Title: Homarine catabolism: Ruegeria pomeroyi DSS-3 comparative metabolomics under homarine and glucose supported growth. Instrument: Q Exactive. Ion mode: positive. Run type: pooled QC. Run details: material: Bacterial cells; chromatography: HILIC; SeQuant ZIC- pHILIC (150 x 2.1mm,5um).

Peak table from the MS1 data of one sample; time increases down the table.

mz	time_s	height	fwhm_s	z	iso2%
150.1026	234	5.5e4	6	-	-
168.1132	234	4.9e4	5	-	-
109.0764	234	4.7e4	5	-	-
139.0865	234	4.7e4	5	-	-
93.0452	234	4.2e4	75	-	-
144.0768	234	4.1e4	6	-	-
148.0869	234	4.0e4	6	-	-
126.1028	234	4.0e4	5	-	-
69.0454	234	3.8e4	19	-	-
168.0769	234	3.5e4	5	-	-
143.0816	234	3.5e4	4	-	-
99.0921	234	3.4e4	6	-	-
226.1295	234	3.2e4	6	-	-
203.1047	234	3.1e4	7	-	-
120.0559	234	2.7e4	6	-	-
150.0662	234	2.5e4	7	-	-
121.0763	234	2.5e4	7	-	-
132.0557	234	1.8e4	48	-	-
302.3052	234	1.6e4	8	-	-
226.8222	234	1.5e4	10	-	-
244.1184	234	1.5e4	10	-	-
436.3420	234	1.5e4	52	-	-
364.3420	234	1.5e4	67	-	-
105.0684	234	1.4e4	20	-	-
128.0820	235	8.2e4	3	-	-
103.0870	235	7.6e4	4	-	-
114.0665	235	7.4e4	5	-	-
87.0923	235	4.5e4	5	-	-
96.0560	235	3.4e4	5	-	-
195.0878	235	3.4e4	5	-	-
155.0815	235	3.3e4	7	-	-
204.1238	235	3.1e4	6	-	-
103.0506	235	2.0e4	8	-	-
129.1024	235	1.9e4	4	-	-
251.1264	235	1.6e4	5	-	-
229.1912	235	1.5e4	21	-	-
139.0948	235	1.4e4	24	-	-
340.3481	236	1.3e4	57	-	-
356.8803	237	1.5e4	64	-	-
259.1692	237	1.5e4	12	-	-
133.0634	238	2.3e4	11	-	-
256.2634	240	4.5e4	115	-	-
478.8649	241	1.5e4	59	-	-
371.3631	242	1.5e4	54	-	-
391.9604	243	2.6e4	91	-	-
194.0673	245	7.3e4	23	-	-
228.2322	245	7.3e4	74	-	-
150.1125	245	4.6e4	10	-	-
258.2792	245	1.8e4	131	-	-
161.1284	247	5.1e4	7	-	-
186.1853	247	2.0e4	31	-	-
163.0944	248	1.8e4	10	-	-
150.0882	248	1.7e4	8	-	-
132.0444	248	1.5e4	7	-	-
122.0715	248	1.3e5	4	-	-
81.0453	248	1.3e5	19	-	-
85.0766	248	1.1e5	4	-	-
103.0870	248	1.1e5	4	-	-
102.0666	248	1.1e5	4	-	-
84.0562	248	1.0e5	4	-	-
145.0972	248	8.4e4	4	-	-
89.0715	248	8.2e4	4	-	-
154.0975	248	8.0e4	6	-	-
136.0869	248	8.0e4	4	-	-
117.0661	248	7.2e4	4	-	-
128.0820	248	6.8e4	6	-	-
170.0925	248	6.5e4	6	-	-
180.1210	248	5.7e4	8	-	-
131.0816	248	5.6e4	6	-	-
123.0666	248	5.2e4	8	-	-
149.0822	248	5.1e4	7	-	-
115.0869	248	5.1e4	4	-	-
142.0975	248	5.1e4	4	-	-
152.0818	248	4.5e4	5	-	-
169.1084	248	4.3e4	10	-	-
69.0454	248	3.4e4	12	-	-
144.0767	248	3.1e4	7	-	-
143.0816	248	3.0e4	5	-	-
139.0502	248	2.7e4	10	-	-
108.0559	248	2.5e4	9	-	-
132.0775	248	2.4e4	10	-	-
155.0815	248	1.8e4	7	-	-
114.0552	248	1.5e4	5	-	-
182.1344	249	1.8e4	8	-	-
145.1780	250	1.9e4	9	-	-
174.1853	250	1.4e4	37	-	-
162.0087	250	1.4e4	49	-	-
365.3162	251	1.4e4	17	-	-
230.2478	253	7.8e4	62	-	-
250.1781	255	1.5e4	113	-	-
288.2531	255	1.5e4	69	-	-
231.2511	257	1.7e4	24	-	-
100.1125	258	1.2e5	103	-	-
227.1634	258	1.6e4	39	-	-
240.1704	258	1.3e4	19	-	-
154.0975	261	1.0e5	6	-	-
126.0663	261	9.7e4	4	-	-
149.0822	261	9.0e4	5	-	-
111.0920	261	7.4e4	4	-	-
109.0763	261	6.0e4	4	-	-
169.1083	261	5.9e4	4	-	-
108.0561	261	5.9e4	5	-	-
139.0967	261	5.5e4	5	-	-
170.0925	261	5.1e4	6	-	-
152.0819	261	5.1e4	4	-	-
126.1027	261	5.0e4	4	-	-
156.0768	261	4.7e4	3	-	-
150.1026	261	4.6e4	4	-	-
153.0770	261	4.6e4	4	-	-
148.0869	261	4.5e4	4	-	-
128.0819	261	4.4e4	5	-	-
176.0926	261	4.1e4	7	-	-
195.0878	261	3.5e4	4	-	-
115.0869	261	3.2e4	5	-	-
150.0775	261	2.7e4	5	-	-
233.1133	261	2.4e4	7	-	-
135.0666	261	2.3e4	6	-	-
221.1153	261	2.0e4	5	-	-
203.1064	261	1.8e4	23	-	-
225.1962	262	1.6e4	121	-	-
304.2844	262	1.5e4	105	-	-
111.0808	263	1.8e4	19	-	-
179.1259	264	3.0e4	163	-	-
170.1003	264	1.4e4	16	-	-
124.1033	266	1.5e4	11	-	-
352.2593	266	1.4e4	58	-	-
123.1170	267	1.5e4	14	-	-
242.1580	267	1.4e4	76	-	-
227.2004	269	1.6e4	6	-	-
265.1182	269	1.4e4	10	-	-
148.9934	271	2.3e4	19	-	-
139.0502	272	2.6e4	17	-	-
106.0655	272	1.6e4	26	-	-
144.1020	272	1.5e4	45	-	-
107.9671	273	8.6e4	21	-	-
123.9409	273	2.2e4	18	-	-
127.0728	274	6.4e4	21	-	-
319.0546	274	3.9e4	24	-	-
404.0320	274	1.9e4	18	-	-
247.1652	274	1.8e4	154	-	-
383.2174	274	1.6e4	11	-	-
192.9445	274	1.6e4	20	-	-
122.0603	274	1.4e4	42	-	-
377.1454	274	1.4e4	11	-	-
681.4831	274	1.4e4	21	-	-
112.0621	275	5.2e4	21	-	-
100.0874	276	1.6e4	9	-	-
149.0822	278	1.2e5	6	-	-
164.0931	278	1.1e5	7	-	-
217.1194	278	1.0e5	7	-	-
111.0920	278	1.0e5	7	-	-
155.0927	278	9.9e4	5	-	-
163.0978	278	9.8e4	5	-	-
220.1192	278	8.6e4	8	-	-
169.1084	278	8.1e4	9	-	-
115.0869	278	8.0e4	7	-	-
167.0928	278	7.5e4	5	-	-
193.1085	278	7.4e4	5	-	-
166.0975	278	7.1e4	5	-	-
194.1037	278	6.9e4	5	-	-
168.1132	278	6.7e4	6	-	-
150.1025	278	6.7e4	8	-	-
181.1084	278	6.3e4	5	-	-
99.0670	278	6.1e4	7	-	-
126.1027	278	5.9e4	7	-	-
178.1087	278	5.7e4	5	-	-
208.1192	278	5.4e4	7	-	-
87.0922	278	4.8e4	7	-	-
96.0561	278	4.4e4	10	-	-
138.1026	278	4.3e4	10	-	-
177.1134	278	4.3e4	5	-	-
165.1135	278	4.3e4	7	-	-
192.1244	278	4.3e4	5	-	-
197.1034	278	4.2e4	5	-	-
205.1084	278	4.2e4	5	-	-
131.0816	278	4.0e4	6	-	-
158.0925	278	3.8e4	5	-	-
196.1192	278	3.7e4	4	-	-
168.0767	278	3.5e4	11	-	-
183.0878	278	3.5e4	5	-	-
204.1240	278	3.3e4	8	-	-
135.0666	278	3.2e4	5	-	-
199.1189	278	3.2e4	5	-	-
180.0880	278	3.2e4	5	-	-
184.1081	278	3.1e4	5	-	-
139.0502	278	3.1e4	62	-	-
143.0815	278	3.0e4	8	-	-
211.1190	278	2.9e4	5	-	-
222.1348	278	2.9e4	5	-	-
233.1143	278	2.9e4	5	-	-
245.1144	278	2.9e4	5	-	-
113.0825	278	2.8e4	5	-	-
139.0614	278	2.7e4	9	-	-
189.1135	278	2.7e4	5	-	-
183.1241	278	2.7e4	5	-	-
138.0773	278	2.7e4	5	-	-
180.1131	278	2.6e4	5	-	-
247.1302	278	2.6e4	5	-	-
152.0929	278	2.5e4	5	-	-
157.0972	278	2.5e4	7	-	-
129.1023	278	2.5e4	9	-	-
156.1131	278	2.4e4	5	-	-
256.1306	278	2.0e4	5	-	-
182.1039	278	1.9e4	5	-	-
257.1499	278	1.8e4	20	-	-
153.1022	278	1.7e4	11	-	-
243.1351	278	1.7e4	5	-	-
226.1298	278	1.5e4	5	-	-
198.1234	278	1.5e4	11	-	-
277.1408	278	1.4e4	5	-	-
154.0975	279	1.2e5	6	-	-
126.0663	279	1.1e5	6	-	-
85.0766	279	1.1e5	8	-	-
138.0662	279	1.0e5	8	-	-
84.0562	279	9.8e4	8	-	-
125.0711	279	9.2e4	8	-	-
117.0661	279	9.1e4	5	-	-
152.0818	279	9.0e4	7	-	-
141.0770	279	7.7e4	7	-	-
113.0712	279	7.6e4	9	-	-
219.0988	279	7.3e4	7	-	-
128.0820	279	7.0e4	9	-	-
170.0924	279	6.9e4	7	-	-
108.0560	279	6.8e4	8	-	-
127.0867	279	6.8e4	9	-	-
109.0764	279	6.8e4	7	-	-
89.0715	279	6.7e4	5	-	-
156.0768	279	6.6e4	8	-	-
139.0978	279	6.5e4	7	-	-
114.0664	279	6.3e4	9	-	-
148.0869	279	5.8e4	7	-	-
232.1193	279	5.8e4	8	-	-
176.0930	279	5.7e4	8	-	-
161.0821	279	5.7e4	8	-	-
206.1037	279	5.6e4	7	-	-
202.1088	279	5.6e4	5	-	-
146.0924	279	5.3e4	7	-	-
100.0510	279	5.1e4	8	-	-
139.0865	279	4.4e4	7	-	-
153.0771	279	4.4e4	6	-	-
195.0878	279	4.4e4	7	-	-
144.0768	279	3.7e4	8	-	-
141.0658	279	3.5e4	8	-	-
130.0976	279	3.4e4	5	-	-
142.0611	279	3.2e4	8	-	-
234.1346	279	3.2e4	6	-	-
259.1301	279	3.2e4	5	-	-
203.1036	279	2.9e4	7	-	-
216.1242	279	2.9e4	5	-	-
116.0821	279	2.9e4	8	-	-
182.0924	279	2.8e4	7	-	-
99.0921	279	2.7e4	8	-	-
221.1147	279	2.7e4	5	-	-
120.0558	279	2.6e4	13	-	-
177.0771	279	2.1e4	5	-	-
246.1345	279	1.9e4	5	-	-
121.0762	279	1.8e4	10	-	-
170.1288	279	1.6e4	108	-	-
132.0769	279	1.6e4	7	-	-
180.0956	279	1.5e4	9	-	-
226.2105	279	1.5e4	6	-	-
96.0642	279	1.4e4	13	-	-
172.1332	279	1.4e4	28	-	-
102.0666	280	8.2e4	8	-	-
145.0972	280	5.4e4	8	-	-
69.0454	280	3.1e4	20	-	-
134.0903	280	2.0e4	25	-	-
85.0402	280	2.0e4	22	-	-
213.0935	280	1.6e4	95	-	-
245.0954	280	1.4e4	64	-	-
244.1182	280	1.4e4	14	-	-
167.0836	281	3.9e4	40	-	-
380.3367	281	1.4e4	8	-	-
81.0454	282	1.3e5	57	-	-
181.1019	282	5.8e4	33	-	-
265.1180	283	1.4e4	9	-	-
65.0267	284	2.4e4	94	-	-
165.0738	285	1.9e4	37	-	-
162.0761	286	3.0e4	32	-	-
355.3680	286	1.6e4	12	-	-
227.1632	286	1.5e4	14	-	-
181.1698	286	1.5e4	40	-	-
119.0841	287	1.8e4	11	-	-
482.4048	287	1.4e4	7	-	-
405.1348	289	4.1e4	41	-	-
170.0596	289	1.8e4	20	-	-
222.1487	289	1.6e4	132	-	-
286.2376	289	1.4e4	18	-	-
424.3630	289	1.9e4	62	-	-
211.1076	289	1.5e4	29	-	-
383.2174	289	1.5e4	11	-	-
183.1016	289	1.4e4	49	-	-
135.0966	290	3.3e4	31	-	-
134.1176	290	1.9e4	22	-	-
304.2844	290	1.8e4	62	-	-
185.1536	290	1.4e4	15	-	-
408.3681	291	1.9e4	59	-	-
217.0887	291	1.6e4	16	-	-
420.3317	292	2.3e4	116	-	-
269.1009	293	6.3e4	28	-	-
273.0891	294	8.4e4	29	-	-
210.0584	294	1.7e4	92	-	-
111.0808	294	1.6e4	32	-	-
479.1918	295	1.8e4	23	-	-
242.1580	295	1.4e4	47	-	-
280.1647	295	1.4e4	26	-	-
152.0819	296	4.8e4	5	-	-
220.1187	296	3.9e4	7	-	-
108.0559	296	3.7e4	8	-	-
169.1084	296	3.5e4	7	-	-
150.1026	296	3.1e4	6	-	-
151.0866	296	2.6e4	51	-	-
138.1026	296	2.6e4	8	-	-
228.1231	296	2.1e4	38	-	-
142.0975	296	1.9e4	13	-	-
135.0666	296	1.8e4	6	-	-
145.1416	296	1.7e4	28	-	-
84.0562	297	9.9e4	4	-	-
124.0871	297	9.8e4	5	-	-
136.0869	297	8.1e4	4	-	-
151.0975	297	8.0e4	5	-	-
126.0663	297	7.3e4	4	-	-
117.0661	297	6.5e4	4	-	-
149.0822	297	5.9e4	6	-	-
154.0975	297	5.8e4	5	-	-
145.0972	297	5.3e4	4	-	-
128.0819	297	4.7e4	6	-	-
166.0975	297	3.9e4	5	-	-
115.0869	297	3.4e4	5	-	-
152.0706	297	3.3e4	29	-	-
156.0768	297	3.3e4	5	-	-
176.0925	297	3.1e4	6	-	-
69.0454	297	3.1e4	15	-	-
148.0869	297	3.0e4	7	-	-
168.1132	297	2.8e4	8	-	-
204.1235	297	2.4e4	9	-	-
84.0450	297	2.4e4	8	-	-
72.0451	297	2.4e4	46	-	-
114.0553	297	1.9e4	26	-	-
233.1130	297	1.7e4	8	-	-
132.0557	300	1.8e4	29	-	-
292.0354	301	1.5e4	60	-	-
257.1132	303	1.8e4	37	-	-
242.2478	303	1.5e4	38	-	-
367.3318	304	1.6e4	37	-	-
302.3052	304	1.4e4	35	-	-
158.0812	305	1.6e4	67	-	-
183.1016	305	1.4e4	26	-	-
141.0469	306	2.1e4	36	-	-
209.1537	306	1.5e4	13	-	-
360.1803	306	1.4e4	48	-	-
154.0443	307	1.5e4	31	-	-
288.2532	307	1.5e4	14	-	-
159.0764	309	1.5e4	16	-	-
200.2373	310	1.4e4	36	-	-
272.2947	312	1.5e4	17	-	-
137.0589	313	1.8e4	23	-	-
84.0450	313	1.4e4	31	-	-
275.1171	314	1.6e4	9	-	-
101.0602	315	1.4e4	20	-	-
148.0949	316	1.7e4	31	-	-
275.1751	318	2.5e4	33	-	-
355.3680	318	2.0e4	37	-	-
80.9485	319	1.7e4	51	-	-
209.1537	319	1.6e4	18	-	-
318.3004	319	1.4e4	25	-	-
140.9592	321	2.1e4	35	-	-
120.0559	321	1.5e4	20	-	-
131.1625	321	1.4e4	45	-	-
262.1243	324	2.5e4	65	-	-
137.0822	325	1.3e5	8	-	-
140.0818	325	1.1e5	7	-	-
154.0975	325	6.0e4	8	-	-
123.0667	325	5.8e4	6	-	-
163.0979	325	5.8e4	10	-	-
164.0931	325	4.4e4	8	-	-
139.0978	325	3.8e4	20	-	-
167.0930	325	3.7e4	4	-	-
153.0771	325	3.7e4	6	-	-
150.1026	325	3.5e4	7	-	-
128.0819	325	3.3e4	6	-	-
108.0561	325	3.2e4	8	-	-
170.0925	325	2.9e4	9	-	-
156.0769	325	2.8e4	14	-	-
149.0597	325	2.3e4	37	-	-
148.0869	325	2.3e4	18	-	-
168.1132	325	2.1e4	8	-	-
142.0975	325	2.0e4	9	-	-
131.0816	325	1.5e4	18	-	-
398.3739	326	1.6e4	39	-	-
111.0808	326	1.4e4	28	-	-
103.0546	327	4.2e4	27	-	-
138.1026	327	2.4e4	10	-	-
99.0670	327	2.3e4	8	-	-
110.0716	328	1.3e5	7	-	-
136.0870	328	6.9e4	7	-	-
152.0819	328	3.8e4	8	-	-
110.0604	328	3.3e4	32	-	-
405.1993	328	1.8e4	74	-	-
121.0844	330	4.9e4	25	-	-
